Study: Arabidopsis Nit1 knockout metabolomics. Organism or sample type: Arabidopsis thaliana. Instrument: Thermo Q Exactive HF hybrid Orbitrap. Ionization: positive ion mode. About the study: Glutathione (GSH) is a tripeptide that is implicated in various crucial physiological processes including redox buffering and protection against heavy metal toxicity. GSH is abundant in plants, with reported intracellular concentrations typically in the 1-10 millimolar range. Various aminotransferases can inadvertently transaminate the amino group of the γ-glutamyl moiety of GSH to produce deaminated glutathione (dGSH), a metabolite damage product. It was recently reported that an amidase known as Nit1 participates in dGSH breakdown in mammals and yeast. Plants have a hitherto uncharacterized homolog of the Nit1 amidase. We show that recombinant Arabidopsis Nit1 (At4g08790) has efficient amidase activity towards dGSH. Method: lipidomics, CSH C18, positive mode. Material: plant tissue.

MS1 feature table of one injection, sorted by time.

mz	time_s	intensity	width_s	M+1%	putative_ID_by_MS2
421.2927	190	1.3e8	3	25
339.2898	190	2.0e7	2	22	C21H39O3+
149.0236	191	1.9e7	20	-	C8H5O3+
444.3688	191	5.4e6	3	25
804.5397	191	2.8e7	2	48
601.4258	192	8.6e7	2	45	C40H57O4+
583.4153	192	7.8e6	3	48
130.1592	194	1.1e7	47	-	C8H20N+
585.4309	194	1.8e7	2	46	C40H57O3+
762.4927	195	1.3e8	2	44
149.0235	195	1.9e7	6	-	C8H5O3+
784.4744	195	1.6e7	2	50
824.5528	196	6.1e6	3	49
381.2978	197	3.5e8	3	23
359.3159	197	1.3e8	2	23	C21H43O4+
376.3426	197	1.2e8	2	24	MG 18:0, C21H42O4 [M+NH4]+
739.6069	197	3.2e7	3	47
341.3053	197	2.5e7	2	25	C21H41O3+
397.2717	197	5.2e6	2	25
806.5340	197	5.7e6	3	46
788.5080	198	8.6e6	2	49
813.5130	198	6.0e6	2	52
585.4308	199	1.6e7	2	44	C40H57O3+
149.0235	206	4.8e7	4	16	C8H5O3+
789.5128	206	6.9e6	2	51
551.4255	207	3.7e8	2	44
568.4275	207	2.5e7	3	-
569.4337	207	2.2e7	3	36	C40H57O2+
391.2847	207	5.0e8	2	27
149.0235	207	9.1e7	2	9	C8H5O3+
279.1594	207	3.9e7	35	18
478.3896	207	1.2e7	3	29
613.4259	207	1.2e7	3	40
436.3425	207	1.0e7	3	27
567.4204	207	9.3e6	3	-
413.2665	207	8.1e6	3	29
371.3160	209	1.5e8	2	24	Di(2-ethylhexyl) adipate, C22H42O4 [M+H]+
388.3426	209	4.9e7	2	25	C22H42O4 [M+NH4]+
416.3738	209	1.0e7	2	27	C24H50NO4+
856.5254	210	8.4e7	2	49
872.5295	210	2.1e7	2	50
595.4728	210	1.9e7	2	42	C39H63O4+
808.5527	210	1.8e7	2	49
636.4608	210	1.1e7	2	41	C33H67NO8P+
585.4309	210	9.9e6	5	50	Antheraxanthin, C40H56O3 [M+H]+
855.5033	210	7.1e6	2	-
848.5814	210	6.4e6	3	56
338.3421	210	2.8e7	2	24
736.5008	211	2.4e7	2	47
741.4562	211	1.6e7	2	46
772.4898	213	1.1e7	2	48
750.5081	214	1.3e8	2	47	C42H72NO8P [M+H]+
926.5853	214	1.6e8	2	55
931.5401	214	6.5e7	3	57
585.4522	214	1.7e7	2	41	C37H61O5+
790.5241	215	2.0e7	2	44
312.3265	218	1.3e7	2	23
186.0583	218	1.1e7	42	-
351.2688	218	6.1e6	2	27	C25H35O+
767.4717	219	1.0e7	3	47
431.1793	220	3.1e7	2	28
772.5500	220	5.5e6	3	49
338.3422	221	2.2e7	2	22	FA 22:1 amide, C22H43NO [M+H]+
755.4716	221	1.8e7	2	47
149.0236	221	1.9e7	10	-	C8H5O3+
750.5164	221	1.2e7	2	47
850.5970	222	6.0e6	4	55
764.5239	223	1.2e7	3	51	C43H75NO8P+
429.3732	224	2.3e7	2	31	C29H49O2+
784.5499	224	9.4e6	4	49	C43H79NO9P+
858.5413	224	2.6e7	3	51
551.4256	225	5.4e7	2	44
149.0235	225	2.0e7	6	-	C8H5O3+
568.4282	225	1.7e7	3	45
874.5452	225	1.3e7	2	48	PI 36:5, C45H77O13P [M+NH4]+
597.4885	225	1.1e7	3	41	C39H65O4+
377.2843	226	8.6e6	3	30
762.5144	226	5.4e6	3	46
738.5165	227	2.1e7	3	46
743.4717	228	3.7e7	2	46
130.1592	229	1.2e7	35	-	C8H20N+
231.1164	229	1.2e7	11	12
752.5235	230	1.1e8	3	46	C42H75NO8P+
419.3159	230	4.9e7	7	29
774.5050	230	7.3e6	2	49	C42H74NO8P [M+Na]+
464.3739	230	6.9e6	4	32
441.2979	230	6.4e6	4	28
933.5555	231	3.0e7	2	56
928.6002	231	4.0e7	3	54
769.4856	232	5.0e7	3	50
818.5550	232	8.4e6	2	45
792.5658	232	8.0e6	2	48
729.4921	232	5.3e6	2	44
764.5321	233	3.0e9	3	48
191.1293	233	2.9e7	3	12
191.1349	233	2.2e7	3	12
567.4413	233	2.1e7	3	40	C37H59O4+
191.3798	233	1.4e7	3	-
747.5047	233	1.4e7	3	55
191.3855	233	9.9e6	3	-
